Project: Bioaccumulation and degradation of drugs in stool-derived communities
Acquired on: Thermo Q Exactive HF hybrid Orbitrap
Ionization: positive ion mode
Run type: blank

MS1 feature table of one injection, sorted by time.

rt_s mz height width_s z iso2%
141 538.5385 3.0e4 3 - -
141 193.9592 2.9e4 3 - -
142 106.0865 2.4e5 14 - -
142 229.1547 1.8e5 4 - -
142 199.9174 5.7e4 6 - -
142 118.0813 7.6e4 5 - -
142 176.9527 5.3e4 8 - -
142 251.8888 4.7e4 5 - -
142 316.8914 4.3e4 3 - -
142 303.1478 4.3e4 5 - -
142 237.1236 2.7e4 2 - -
142 223.1077 8.7e4 5 - -
142 174.9570 8.6e4 8 - -
142 185.9890 4.7e4 12 - -
142 160.0229 4.1e4 9 - -
142 171.9594 3.9e4 6 - -
142 199.1442 3.6e4 15 - -
142 167.1068 3.1e4 4 - -
143 206.1356 3.3e5 2 - -
143 132.0964 1.0e5 7 - -
143 85.0289 8.2e4 2 - -
143 154.0611 6.3e4 10 - -
143 299.9127 6.3e4 10 - -
143 354.9322 5.1e4 3 - -
143 208.1393 5.1e4 2 - -
143 329.9181 5.0e4 10 - -
143 181.1335 4.6e4 4 - -
143 213.1132 4.4e4 4 - -
143 105.0338 3.8e4 5 - -
143 118.0687 3.4e4 4 - -
143 184.9330 3.1e4 4 - -
143 211.9404 3.0e4 4 - -
143 146.1177 2.7e4 4 - -
143 80.1315 2.7e4 4 - -
143 242.1185 2.5e5 2 - -
143 196.1613 1.0e5 5 - -
143 229.9067 5.0e4 7 - -
143 145.1224 4.9e4 13 - -
143 210.1700 3.4e4 13 - -
143 142.0500 3.1e4 6 - -
143 234.1488 3.1e4 3 - -
143 145.9544 2.7e4 4 - -
144 199.9754 1.2e5 11 - -
144 332.8929 1.1e5 8 - -
144 119.0836 7.4e4 13 - -
144 160.9645 6.3e4 3 - -
144 167.0816 6.3e4 12 - -
144 104.0532 5.0e4 12 - -
144 156.1019 4.1e4 18 - -
144 171.0765 3.7e4 8 - -
144 385.3512 3.4e4 5 - -
144 152.0540 3.0e4 4 - -
144 103.9561 3.0e4 3 - -
144 234.9565 1.9e5 8 - -
144 132.1078 1.1e5 21 - -
144 214.1087 8.0e4 5 - -
144 201.9758 4.9e4 7 - -
144 332.9111 4.2e4 3 - -
144 152.0473 3.7e4 2 - -
144 151.0868 3.2e4 2 - -
144 201.9910 1.8e5 15 - -
144 77.0395 1.2e5 3 - -
144 341.9237 4.6e4 6 - -
144 133.0609 4.5e4 12 - -
144 304.9158 3.9e4 4 - -
144 157.1336 3.9e4 5 - -
144 330.1700 3.3e4 3 - -
145 330.9160 9.3e4 11 - -
145 132.0974 9.1e4 3 - -
145 119.1118 7.6e4 2 - -
145 306.9157 5.6e4 9 - -
145 228.1455 5.4e4 3 - -
145 115.0756 4.7e4 13 - -
145 132.1107 4.2e4 6 - -
145 134.1089 3.4e4 3 - -
145 198.2369 3.3e4 5 - -
145 303.9476 3.1e4 3 - -
145 214.0697 9.1e4 9 - -
145 214.1056 7.3e4 2 - -
145 193.9302 7.2e4 8 - -
145 289.8895 4.9e4 7 - -
145 196.1527 4.7e4 2 - -
145 132.0921 3.9e4 7 - -
145 414.8409 3.9e4 4 - -
145 226.9752 3.6e4 3 - -
146 271.1376 1.3e5 2 - -
146 282.9107 5.4e4 7 - -
146 217.1550 4.5e4 2 - -
146 145.9855 3.1e4 5 - -
146 400.9851 6.0e4 2 - -
146 174.0874 4.9e4 13 - -
146 163.0954 3.8e4 5 - -
146 240.1232 3.7e4 6 - -
146 327.0783 3.7e4 3 - -
147 258.0334 7.4e5 3 1 32
147 253.0545 5.4e5 3 - -
147 369.1292 4.8e5 2 - -
147 153.0772 4.0e5 3 - -
147 280.0154 3.6e5 3 - -
147 248.0047 3.1e5 3 - -
147 111.0970 2.2e5 2 - -
147 310.0046 1.9e5 3 - -
147 398.9848 1.8e5 3 - -
147 159.0980 1.8e5 2 - -
147 92.0710 1.5e5 11 - -
147 66.0427 1.4e5 2 - -
147 60.0751 1.3e5 2 - -
147 250.0019 1.1e5 2 - -
147 154.0837 9.7e4 3 - -
147 94.0706 9.6e4 2 - -
147 156.0961 9.5e4 2 - -
147 405.1058 9.2e4 2 - -
147 152.0708 8.5e4 3 - -
147 331.9867 8.2e4 3 - -
147 136.0507 6.8e4 3 - -
147 252.0481 5.1e4 3 - -
147 294.0576 4.8e4 2 - -
147 156.1019 4.6e4 5 - -
147 212.0920 4.4e4 7 - -
147 95.0859 3.6e4 7 - -
147 100.0396 3.6e4 8 - -
147 186.1853 3.6e4 4 - -
147 168.0768 3.4e4 3 - -
147 140.0758 6.5e5 2 - -
147 175.1190 5.0e5 4 - -
147 107.0866 4.4e5 2 - -
147 156.0768 2.0e5 8 - -
147 257.0263 1.9e5 2 - -
147 89.0350 1.9e5 7 - -
147 202.0725 1.8e5 2 - -
147 391.1110 1.8e5 2 - -
147 368.1219 1.7e5 2 - -
147 269.9865 1.4e5 3 - -
147 132.0963 1.1e5 9 - -
147 371.1290 1.1e5 2 - -
147 139.0502 1.1e5 8 - -
147 114.0991 9.5e4 2 - -
147 262.0293 8.7e4 2 - -
147 158.6670 8.7e4 2 - -
147 111.0443 6.5e4 16 - -
147 328.1390 5.7e4 5 - -
147 224.0949 5.5e4 6 - -
147 150.0268 5.0e4 4 - -
147 295.9893 5.0e4 2 - -
147 183.1129 4.1e4 9 - -
147 146.0602 3.7e4 3 - -
147 236.1128 3.2e4 8 - -
147 122.0813 2.6e5 10 - -
147 231.1703 1.8e5 33 - -
147 77.0394 1.5e5 2 - -
147 167.1181 5.7e4 24 - -
147 191.1279 5.6e4 19 - -
147 213.2145 5.4e4 13 - -
147 184.1809 4.8e4 14 - -
147 174.1126 4.6e4 25 - -
147 117.1388 4.3e4 13 - -
147 184.1333 4.1e4 5 - -
147 208.1906 4.0e4 5 - -
147 123.0918 3.9e4 6 - -
147 161.9695 3.9e4 2 - -
147 160.0969 3.7e4 7 - -
147 213.1600 3.5e4 4 - -
147 340.2386 3.4e4 5 - -
147 188.9785 3.2e4 7 - -
148 254.9492 7.3e4 9 - -
148 120.0907 6.7e4 13 - -
148 227.1138 4.7e4 4 - -
148 151.0867 4.4e4 3 - -
148 142.9913 4.1e4 10 - -
148 74.0605 5.1e5 31 - -
148 77.0395 1.4e5 6 - -
148 160.9856 1.3e5 5 - -
148 138.0551 1.2e5 2 - -
148 141.0659 6.7e4 10 - -
148 158.9852 4.9e4 9 - -
148 330.0080 3.9e4 4 - -
149 146.0925 2.0e5 3 - -
149 149.1113 6.7e4 2 - -
149 193.9303 4.5e4 2 - -
149 114.1279 2.8e4 4 - -
149 133.1082 2.6e4 2 - -
149 236.9387 1.8e5 9 - -
149 355.8763 1.4e5 3 - -
149 253.9652 1.2e5 7 - -
149 261.9176 9.6e4 3 - -
149 125.9864 9.2e4 13 - -
149 277.9653 7.5e4 7 - -
149 162.9811 6.1e4 6 - -
149 314.8499 5.3e4 3 - -
149 165.0951 5.0e4 2 - -
149 199.9174 4.3e4 3 - -
149 197.1671 4.2e4 3 - -
149 174.9571 4.0e4 2 - -
149 219.1743 3.1e4 3 - -
149 209.9461 3.4e5 6 - -
149 62.0606 1.3e5 18 - -
149 381.8694 1.1e5 5 - -
149 89.0713 1.1e5 11 - -
149 212.9387 1.0e5 7 - -
149 168.9196 9.1e4 4 - -
149 304.9261 7.7e4 4 - -
149 186.9563 5.3e4 2 - -
149 382.8370 4.0e4 2 - -
149 196.1527 3.4e4 4 - -
149 215.1181 3.4e4 3 - -
149 357.8773 3.2e4 2 - -
150 167.0129 9.7e4 10 - -
150 215.1392 9.5e4 2 - -
150 203.1391 9.4e4 11 - -
150 263.8997 9.0e4 5 - -
150 115.0505 7.1e4 6 - -
150 131.1180 6.6e4 13 - -
150 418.7867 4.5e4 2 - -
150 137.1073 3.6e4 4 - -
150 90.9770 3.8e5 3 - -
150 111.0919 2.2e5 8 - -
150 139.0503 5.9e4 3 - -
150 225.0984 4.6e4 2 - -
150 187.0577 4.2e4 3 - -
150 108.0739 3.8e4 5 - -
150 96.9222 3.4e4 2 - -
150 221.1384 3.4e4 3 - -
150 134.1176 2.6e4 3 - -
151 194.1177 3.4e5 5 - -
151 214.1017 1.6e5 3 - -
151 189.1234 1.0e5 30 - -
151 155.1741 9.3e4 2 - -
151 233.2294 7.0e4 2 - -
151 196.1559 6.0e4 3 - -
151 280.9262 5.7e4 5 - -
151 134.9666 4.2e4 3 - -
151 214.1297 4.1e4 2 - -
151 176.1223 3.6e4 6 - -
151 132.1121 3.4e4 4 - -
151 175.1079 3.1e4 5 - -
151 196.1875 2.8e4 4 - -
151 203.2231 5.4e5 4 - -
151 248.0433 4.8e5 2 - -
151 125.1304 3.0e5 2 - -
151 289.0700 2.3e5 2 - -
151 226.0613 2.0e5 2 - -
151 463.1420 1.1e5 2 - -
151 293.0410 9.8e4 2 - -
151 82.9453 9.2e4 2 - -
151 186.0742 9.0e4 2 - -
151 250.0436 8.2e4 2 - -
151 62.0987 8.2e4 2 - -
151 145.0972 7.7e4 9 - -
151 69.0704 6.9e4 35 - -
151 79.1252 6.8e4 2 - -
151 163.9072 4.2e4 3 - -
151 183.1492 2.6e4 2 - -
152 299.1188 5.0e5 2 - -
152 238.0878 3.6e5 2 - -
152 316.0308 3.3e5 2 - -
152 162.9071 2.8e5 5 - -
152 164.9301 2.6e5 9 - -
152 80.9483 1.9e5 5 - -
152 335.1255 9.5e4 9 - -
152 156.9486 6.9e4 3 - -
152 318.0309 6.5e4 2 - -
152 62.9823 4.8e4 4 - -
152 165.0135 4.6e4 5 - -
152 196.9416 3.0e4 3 - -
152 306.0752 6.0e5 2 1 -
152 374.0626 2.2e5 2 - -
152 384.0181 2.2e5 2 - -
152 184.8889 1.5e5 5 - -
152 198.9566 1.3e5 3 - -
152 452.0054 1.2e5 2 - -
152 218.9198 9.9e4 4 - -
152 128.9537 8.2e4 4 - -
152 162.0503 7.3e4 5 - -
152 175.9543 4.4e4 6 - -
152 149.0712 3.7e4 5 - -
152 179.1277 3.3e4 5 - -
152 442.0501 2.0e5 2 - -
152 510.0376 1.3e5 2 - -
152 232.9177 1.0e5 5 - -
152 238.9073 7.9e4 11 - -
152 76.0762 4.3e4 8 - -
153 304.8943 7.8e5 5 - -
153 216.9228 3.6e5 5 - -
153 242.9255 2.4e5 3 - -
153 264.9283 9.4e4 4 - -
153 310.9127 8.3e4 3 - -
153 132.1094 8.3e4 5 - -
153 308.8902 7.6e4 5 - -
153 139.0867 6.8e4 2 - -
153 302.8990 6.7e4 5 - -
153 69.0452 6.1e4 31 - -
153 349.8921 5.6e4 2 - -
153 261.1098 5.5e4 11 - -
153 230.8943 5.2e4 4 - -
153 86.1117 3.4e4 7 - -
153 240.9028 3.1e4 6 - -
153 140.0681 1.6e5 5 - -
153 306.8947 1.5e5 5 - -
153 243.9417 1.4e5 5 - -
153 233.0786 1.1e5 10 - -
153 320.8640 1.1e5 3 - -
153 131.0817 9.1e4 5 - -
153 105.0426 8.4e4 7 - -
153 284.9102 8.1e4 3 - -
153 132.1301 7.4e4 8 - -
153 298.8819 6.5e4 4 - -
153 556.8611 5.9e4 2 - -
153 353.8691 5.9e4 2 - -
153 550.8449 5.3e4 2 - -
153 245.1861 5.2e4 19 - -
153 524.8267 5.1e4 2 - -
153 400.9030 4.1e4 2 - -
153 157.0836 4.1e4 7 - -
153 123.0917 3.8e4 3 - -
154 185.1148 4.9e5 5 - -
154 498.9014 4.7e5 2 - -
154 372.8819 4.4e5 4 - -
154 566.8887 2.7e5 2 - -
154 187.1133 2.6e5 2 - -
154 214.0802 2.0e5 7 - -
154 166.1284 1.7e5 2 - -
154 352.8978 1.3e5 3 - -
154 634.8760 1.3e5 2 - -
154 164.1251 1.3e5 3 - -
154 540.8890 1.1e5 2 - -
154 576.8438 1.0e5 2 - -
154 105.1105 9.4e4 2 - -
154 472.9022 8.6e4 2 - -
154 488.8727 7.8e4 2 - -
154 61.0849 7.6e4 2 - -
154 446.8878 6.3e4 2 - -
154 379.9166 5.7e4 2 - -
154 368.8927 5.7e4 3 - -
154 168.1385 5.4e4 7 - -
154 174.1278 4.8e4 25 - -
154 132.0922 4.2e4 14 - -
154 75.0558 3.8e4 3 - -
154 198.1335 3.8e4 4 - -
154 294.2272 3.4e4 3 - -
154 213.1236 3.3e4 5 - -
154 440.8693 3.4e5 3 - -
154 214.1007 1.8e5 4 - -
154 508.8569 1.7e5 3 - -
154 236.0717 1.7e5 6 - -
154 252.8763 1.4e5 4 - -
154 203.0528 1.3e5 2 - -
154 608.8769 1.1e5 2 - -
154 374.8824 1.1e5 3 - -
154 99.0920 9.3e4 15 - -
154 148.0969 8.2e4 9 - -
154 388.8516 7.8e4 4 - -
154 163.1293 7.3e4 2 - -
154 196.1197 6.8e4 15 - -
154 447.9044 6.6e4 2 - -
154 482.8576 6.4e4 2 - -
154 378.9004 6.3e4 3 - -
154 618.8306 5.6e4 2 - -
154 345.8976 5.5e4 6 - -
154 155.1068 4.9e4 7 - -
154 304.2484 4.4e4 9 - -
154 351.0996 3.1e4 3 - -
154 269.9574 1.1e5 3 - -
154 132.0962 1.1e5 11 - -
154 420.8852 1.1e5 3 - -
154 300.9049 9.6e4 4 - -
154 311.9291 8.9e4 4 - -
154 139.0478 8.7e4 4 - -
154 442.8700 8.4e4 3 - -
154 151.0617 4.7e4 5 - -
154 330.1701 4.1e4 12 - -
155 346.9527 1.0e5 3 - -
155 278.9653 9.5e4 2 - -
155 258.9803 5.6e4 6 - -
155 140.1071 4.7e4 10 - -
155 587.5484 4.7e4 9 - -
155 450.8248 3.9e4 5 - -
155 210.9778 2.7e5 2 - -
155 133.9825 2.6e5 2 - -
155 107.9671 1.8e5 10 - -
155 236.9071 1.2e5 7 - -
155 356.9082 9.8e4 2 - -
155 294.8656 9.3e4 4 - -
155 559.5174 5.2e4 9 - -
155 105.0339 4.8e4 2 - -
155 190.1227 4.1e4 4 - -
155 97.0652 4.0e4 17 - -
155 370.8858 4.0e4 5 - -
155 212.1030 2.7e4 3 - -
156 104.0710 7.8e5 3 - -
156 91.0546 1.6e5 8 - -
156 288.9208 1.5e5 2 - -
156 147.1208 1.2e5 2 - -
156 193.9723 8.3e4 2 - -
156 196.1543 6.2e4 8 - -
156 146.0602 4.4e4 8 - -
156 137.1074 3.8e4 4 - -
156 680.4792 5.9e4 5 - -
156 382.8373 5.3e4 6 - -
156 181.1336 4.7e4 17 - -
156 252.1888 4.5e4 7 - -
